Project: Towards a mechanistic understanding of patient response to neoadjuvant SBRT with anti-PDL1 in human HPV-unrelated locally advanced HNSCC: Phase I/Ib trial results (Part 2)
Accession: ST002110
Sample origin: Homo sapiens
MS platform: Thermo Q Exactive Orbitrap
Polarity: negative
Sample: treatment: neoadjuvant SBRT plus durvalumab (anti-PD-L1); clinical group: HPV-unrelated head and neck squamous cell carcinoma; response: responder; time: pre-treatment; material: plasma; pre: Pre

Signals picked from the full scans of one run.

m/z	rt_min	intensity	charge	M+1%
322.955	0.70	9.2e4	-	-
336.971	0.70	8.8e4	-	-
769.010	0.70	5.1e4	-	-
509.989	0.70	4.8e4	-	-
852.972	0.70	4.7e4	-	-
82.002	0.70	4.1e4	-	-
85.039	0.71	7.0e4	-	-
432.948	0.71	2.3e4	-	-
213.085	0.72	1.4e5	-	-
622.936	0.72	1.2e5	-	-
608.921	0.72	8.9e4	-	-
704.939	0.72	8.6e4	-	-
375.972	0.72	8.5e4	-	-
770.969	0.72	7.7e4	-	-
227.101	0.72	7.6e4	-	-
690.924	0.72	7.5e4	-	-
525.962	0.72	5.8e4	-	-
772.927	0.72	5.5e4	-	-
144.972	0.72	5.2e4	-	-
150.066	0.72	5.1e4	-	-
130.040	0.72	4.6e4	-	-
824.940	0.72	4.4e4	-	-
366.919	0.72	4.3e4	-	-
854.930	0.72	3.8e4	-	-
486.899	0.72	3.6e4	-	-
568.903	0.72	3.4e4	-	-
434.924	0.72	3.1e4	-	-
511.946	0.72	2.9e4	-	-
584.938	0.72	2.9e4	-	-
352.922	0.72	2.8e4	-	-
632.903	0.72	2.8e4	-	-
117.018	0.72	2.8e4	-	-
638.910	0.72	2.8e4	-	-
608.962	0.72	2.6e4	-	-
284.033	0.72	2.4e4	-	-
652.926	0.72	2.4e4	-	-
418.933	0.72	2.3e4	-	-
650.905	0.72	2.2e4	-	-
576.973	0.72	1.6e5	1	13
674.950	0.72	1.4e5	-	-
658.976	0.72	9.8e4	-	-
562.957	0.72	9.1e4	-	-
660.935	0.72	9.0e4	-	-
644.961	0.72	8.3e4	-	-
756.953	0.72	7.7e4	-	-
676.908	0.72	6.1e4	-	-
742.938	0.72	5.8e4	-	-
594.905	0.72	5.0e4	-	-
512.901	0.72	4.9e4	-	-
348.998	0.72	4.0e4	-	-
728.923	0.72	3.1e4	-	-
292.087	0.72	3.0e4	-	-
322.931	0.72	2.8e4	-	-
593.950	0.72	2.6e4	-	-
840.913	0.72	2.4e4	-	-
165.013	0.72	2.3e4	-	-
199.069	0.73	9.6e4	-	-
120.055	0.73	5.9e4	-	-
662.893	0.73	3.5e4	-	-
146.100	0.73	2.1e4	-	-
159.113	0.73	1.9e4	-	-
404.896	0.73	1.9e4	-	-
264.980	0.73	1.9e4	-	-
188.009	0.73	4.2e4	-	-
444.914	0.74	5.1e4	-	-
740.980	0.74	4.2e4	-	-
413.971	0.74	2.7e4	-	-
269.013	0.74	1.7e4	-	-
398.951	0.75	1.4e5	-	-
496.928	0.75	1.3e5	-	-
480.954	0.75	1.3e5	-	-
578.931	0.75	1.0e5	-	-
458.930	0.75	9.5e4	-	-
526.917	0.75	9.2e4	-	-
376.927	0.75	7.4e4	-	-
466.938	0.75	6.5e4	-	-
646.919	0.75	5.9e4	-	-
482.912	0.75	5.7e4	-	-
308.940	0.75	5.5e4	-	-
195.991	0.75	5.1e4	-	-
548.941	0.75	4.6e4	-	-
564.915	0.75	4.5e4	-	-
362.912	0.75	4.4e4	-	-
362.950	0.75	4.3e4	-	-
630.945	0.75	3.6e4	-	-
758.911	0.75	3.6e4	-	-
148.042	0.75	3.3e4	-	-
443.959	0.75	3.2e4	-	-
495.973	0.75	2.7e4	-	-
580.889	0.75	2.6e4	-	-
295.089	0.75	2.2e4	-	-
550.899	0.75	2.9e4	-	-
430.899	0.75	2.5e4	-	-
192.926	0.75	1.9e4	-	-
87.044	0.76	8.0e4	-	-
240.928	0.76	2.4e4	-	-
135.055	0.76	1.3e4	-	-
331.000	0.77	1.5e5	-	-
264.934	0.77	1.2e5	-	-
332.922	0.77	9.4e4	-	-
414.925	0.77	8.3e4	-	-
196.946	0.77	5.7e4	-	-
345.015	0.77	5.7e4	-	-
384.935	0.77	5.3e4	-	-
398.987	0.77	5.3e4	-	-
306.919	0.77	4.3e4	-	-
322.914	0.77	4.2e4	-	-
532.946	0.77	3.6e4	-	-
548.920	0.77	3.5e4	-	-
400.909	0.77	3.5e4	-	-
360.990	0.77	2.8e4	-	-
482.948	0.77	2.7e4	-	-
616.907	0.77	2.5e4	-	-
308.915	0.77	2.5e4	-	-
416.920	0.77	2.4e4	-	-
480.990	0.77	2.3e4	-	-
534.925	0.77	2.2e4	-	-
562.935	0.77	2.2e4	-	-
600.933	0.77	2.0e4	-	-
154.995	0.77	1.8e4	-	-
248.997	0.77	1.3e5	-	-
332.958	0.77	9.0e4	-	-
346.974	0.77	7.8e4	-	-
384.972	0.77	7.1e4	-	-
382.956	0.77	7.1e4	-	-
414.961	0.77	5.6e4	-	-
450.943	0.77	4.4e4	-	-
396.972	0.77	4.1e4	-	-
534.904	0.77	3.9e4	-	-
413.003	0.77	3.9e4	-	-
480.933	0.77	3.7e4	-	-
464.959	0.77	3.2e4	-	-
452.959	0.77	3.0e4	-	-
466.974	0.77	2.8e4	-	-
278.986	0.77	2.6e4	-	-
430.936	0.77	2.3e4	-	-
386.930	0.78	6.9e4	-	-
370.956	0.78	6.1e4	-	-
400.946	0.78	5.6e4	-	-
398.930	0.78	4.8e4	-	-
436.928	0.78	4.4e4	-	-
520.889	0.78	4.3e4	-	-
264.971	0.78	4.1e4	-	-
466.917	0.78	3.7e4	-	-
328.984	0.78	2.8e4	-	-
504.915	0.78	2.7e4	-	-
468.932	0.78	2.6e4	-	-
518.930	0.78	2.5e4	-	-
412.946	0.78	2.3e4	-	-
564.894	0.78	1.7e4	-	-
288.953	0.79	1.6e5	-	-
300.953	0.79	1.6e5	-	-
354.925	0.79	1.2e5	-	-
368.940	0.79	1.1e5	-	-
254.926	0.79	9.7e4	-	-
318.943	0.79	9.0e4	-	-
370.899	0.79	8.7e4	-	-
384.915	0.79	8.2e4	-	-
246.981	0.79	7.6e4	-	-
304.927	0.79	7.3e4	-	-
236.939	0.79	7.1e4	-	-
187.097	0.79	6.9e4	-	-
314.969	0.79	6.6e4	-	-
452.902	0.79	6.3e4	-	-
142.995	0.79	6.2e4	-	-
250.955	0.79	6.0e4	-	-
356.940	0.79	5.5e4	-	-
438.886	0.79	5.0e4	-	-
330.943	0.79	4.2e4	-	-
171.001	0.79	4.0e4	-	-
422.912	0.79	4.0e4	-	-
424.907	0.79	3.8e4	-	-
506.873	0.79	3.6e4	-	-
372.914	0.79	3.6e4	-	-
278.924	0.79	3.3e4	-	-
408.933	0.79	3.2e4	-	-
492.894	0.79	3.2e4	-	-
130.956	0.79	3.0e4	-	-
348.933	0.79	2.9e4	-	-
334.917	0.79	2.8e4	-	-
478.879	0.79	2.8e4	-	-
358.911	0.79	2.8e4	-	-
292.940	0.79	2.7e4	-	-
454.860	0.79	2.7e4	-	-
210.936	0.79	2.6e4	-	-
338.888	0.79	2.6e4	-	-
386.873	0.79	2.6e4	-	-
454.917	0.79	2.5e4	-	-
196.983	0.79	2.3e4	-	-
402.904	0.79	2.3e4	-	-
490.900	0.79	2.3e4	-	-
468.876	0.79	2.3e4	-	-
320.901	0.79	2.2e4	-	-
426.898	0.79	2.0e4	-	-
438.943	0.79	2.0e4	-	-
172.985	0.79	2.0e4	-	-
414.904	0.79	1.7e4	-	-
302.911	0.79	1.5e5	-	-
248.939	0.79	1.2e5	-	-
128.979	0.79	1.0e5	-	-
208.921	0.79	1.0e5	-	-
316.927	0.79	9.6e4	-	-
326.930	0.79	8.3e4	-	-
276.908	0.79	7.3e4	-	-
342.904	0.79	6.9e4	-	-
114.979	0.79	5.7e4	-	-
340.945	0.79	5.3e4	-	-
270.900	0.79	5.1e4	-	-
318.885	0.79	4.5e4	-	-
292.882	0.79	4.3e4	-	-
356.920	0.79	4.0e4	-	-
410.891	0.79	4.0e4	-	-
182.967	0.79	3.9e4	-	-
262.955	0.79	3.9e4	-	-
142.948	0.79	3.8e4	-	-
392.902	0.79	3.6e4	-	-
394.917	0.79	3.6e4	-	-
232.944	0.79	3.4e4	-	-
344.896	0.79	3.4e4	-	-
290.924	0.79	3.1e4	-	-
360.870	0.79	2.9e4	-	-
316.901	0.79	2.6e4	-	-
358.878	0.79	2.5e4	-	-
201.037	0.79	2.4e4	-	-
332.901	0.79	2.3e4	-	-
197.004	0.79	2.2e4	-	-
332.875	0.79	2.0e4	-	-
400.866	0.79	2.0e4	-	-
244.897	0.79	1.9e4	-	-
264.914	0.79	1.7e4	-	-
148.979	0.79	1.5e4	-	-
158.969	0.79	1.5e4	-	-
274.916	0.80	1.1e5	-	-
272.958	0.80	7.9e4	-	-
324.914	0.80	7.1e4	-	-
340.888	0.80	7.1e4	-	-
296.919	0.80	6.3e4	-	-
224.895	0.80	5.9e4	-	-
186.938	0.80	5.8e4	-	-
248.913	0.80	5.8e4	-	-
168.951	0.80	5.7e4	-	-
162.967	0.80	4.8e4	-	-
230.947	0.80	4.7e4	-	-
250.898	0.80	4.7e4	-	-
288.932	0.80	4.3e4	-	-
290.890	0.80	4.2e4	-	-
144.953	0.80	3.7e4	-	-
264.888	0.80	3.6e4	-	-
226.931	0.80	3.5e4	-	-
408.876	0.80	3.5e4	-	-
210.918	0.80	3.2e4	-	-
338.930	0.80	2.9e4	-	-
356.862	0.80	2.8e4	-	-
364.907	0.80	2.7e4	-	-
354.904	0.80	2.4e4	-	-
198.892	0.80	2.3e4	-	-
330.859	0.80	2.1e4	-	-
173.006	0.80	2.0e4	-	-
88.976	0.80	2.0e4	-	-
422.891	0.80	1.9e4	-	-
226.892	0.80	1.8e4	-	-
236.922	0.80	1.6e4	-	-
304.908	0.80	1.5e4	-	-
180.925	0.81	1.1e5	-	-
204.970	0.81	1.1e5	-	-
272.901	0.81	1.0e5	-	-
256.927	0.81	1.0e5	-	-
92.927	0.81	9.1e4	-	-
100.963	0.81	7.3e4	-	-
118.950	0.81	7.0e4	-	-
74.960	0.81	6.4e4	-	-
150.961	0.81	5.6e4	-	-
166.935	0.81	5.5e4	-	-
94.924	0.81	5.3e4	-	-
144.974	0.81	4.9e4	-	-
312.893	0.81	4.6e4	-	-
220.918	0.81	4.1e4	-	-
288.875	0.81	3.5e4	-	-
222.936	0.81	3.2e4	-	-
286.890	0.81	2.9e4	-	-
222.902	0.81	2.7e4	-	-
115.000	0.81	2.6e4	-	-
171.946	0.81	2.5e4	-	-
76.957	0.81	2.3e4	-	-
99.924	0.81	2.2e4	-	-
176.983	0.81	2.1e4	-	-
242.905	0.81	2.0e4	-	-
202.912	0.81	2.0e4	-	-
176.974	0.81	1.9e4	-	-
160.934	0.81	1.8e4	-	-
192.949	0.81	1.7e4	-	-
180.930	0.81	1.6e4	-	-
200.889	0.81	1.6e4	-	-
120.947	0.81	1.5e4	-	-
164.977	0.82	3.4e4	-	-
180.951	0.82	2.9e4	-	-
160.948	0.82	2.2e4	-	-
134.924	0.82	2.0e4	-	-
198.897	0.82	1.9e4	-	-
368.836	0.82	1.8e4	-	-
132.922	0.82	1.6e4	-	-
352.862	0.82	1.6e4	-	-
220.944	0.82	5.6e4	-	-
334.896	0.82	3.3e4	-	-
326.909	0.82	2.1e4	-	-
262.929	0.82	2.0e4	-	-
432.816	0.82	1.4e4	-	-
264.908	0.82	1.3e4	-	-
288.888	0.82	1.1e4	-	-
344.874	0.82	1.0e4	-	-
384.810	0.82	1.0e4	-	-
408.854	0.82	8.7e3	-	-
228.931	0.83	1.4e5	-	-
244.905	0.83	1.4e5	-	-
100.984	0.83	1.4e5	-	-
178.933	0.83	1.3e5	-	-
204.913	0.83	1.2e5	-	-
188.938	0.83	1.1e5	-	-
122.966	0.83	6.9e4	-	-
310.878	0.83	6.5e4	-	-
196.899	0.83	5.9e4	-	-
220.887	0.83	5.6e4	-	-
262.872	0.83	4.6e4	-	-
260.880	0.83	4.4e4	-	-
350.870	0.83	4.0e4	-	-
294.904	0.83	3.9e4	-	-
246.898	0.83	3.8e4	-	-
224.915	0.83	3.7e4	-	-
182.922	0.83	3.6e4	-	-
286.916	0.83	3.5e4	-	-
268.924	0.83	3.4e4	-	-
270.942	0.83	3.4e4	-	-
326.851	0.83	3.2e4	-	-
302.864	0.83	3.2e4	-	-
240.889	0.83	3.1e4	-	-
168.972	0.83	2.6e4	-	-
416.842	0.83	2.3e4	-	-
238.910	0.83	2.2e4	-	-
264.869	0.83	2.0e4	-	-
278.846	0.83	1.9e4	-	-
366.844	0.83	1.9e4	-	-
280.882	0.83	1.9e4	-	-
310.935	0.83	1.8e4	-	-
156.964	0.83	1.8e4	-	-
288.895	0.83	1.7e4	-	-
240.947	0.83	1.7e4	-	-
238.884	0.83	1.7e4	-	-
198.936	0.83	1.6e4	-	-
346.854	0.83	1.5e4	-	-
176.909	0.83	1.5e4	-	-
138.998	0.83	1.4e4	-	-
318.838	0.83	1.3e4	-	-
392.881	0.83	1.3e4	-	-
302.890	0.83	1.2e4	-	-
202.952	0.83	1.1e4	-	-
140.977	0.83	1.1e4	-	-
232.876	0.83	9.0e3	-	-
222.884	0.83	8.7e3	-	-
280.843	0.83	8.6e3	-	-
158.943	0.84	3.6e4	-	-
182.930	0.84	3.2e4	-	-
138.940	0.84	2.7e4	-	-
216.928	0.84	2.5e4	-	-
136.961	0.84	2.4e4	-	-
326.088	0.84	2.1e4	-	-
156.924	0.84	1.8e4	-	-
222.915	0.84	1.7e4	-	-
174.917	0.84	1.5e4	-	-
409.975	0.84	1.2e4	-	-
342.883	0.84	1.1e4	-	-
176.043	0.84	9.1e3	-	-
182.988	0.85	2.7e4	-	-
184.967	0.85	2.1e4	-	-
148.042	0.86	1.8e4	-	-
99.990	0.87	5.3e4	-	-
197.067	0.87	2.2e4	-	-
349.005	0.87	1.1e4	-	-
140.932	0.87	8.3e3	-	-
202.048	0.88	6.2e4	-	-
248.054	0.88	5.2e4	-	-
243.062	0.88	4.3e4	-	-
238.025	0.88	2.0e4	-	-
159.014	0.88	1.7e4	-	-
270.036	0.88	1.4e4	-	-
218.022	0.88	1.4e4	-	-
162.892	0.88	5.9e4	-	-
170.079	0.88	5.7e4	-	-
154.927	0.88	5.6e4	-	-
212.090	0.88	2.9e4	-	-
238.067	0.88	2.7e4	-	-
188.045	0.88	2.2e4	-	-
214.048	0.88	2.1e4	-	-
383.987	0.88	1.7e4	-	-
213.001	0.88	1.4e4	-	-
214.069	0.88	1.4e4	-	-
156.907	0.88	1.2e4	-	-
156.954	0.88	1.2e4	-	-
133.013	0.88	9.2e3	-	-
215.067	0.88	8.3e3	-	-
194.876	0.88	7.8e3	-	-
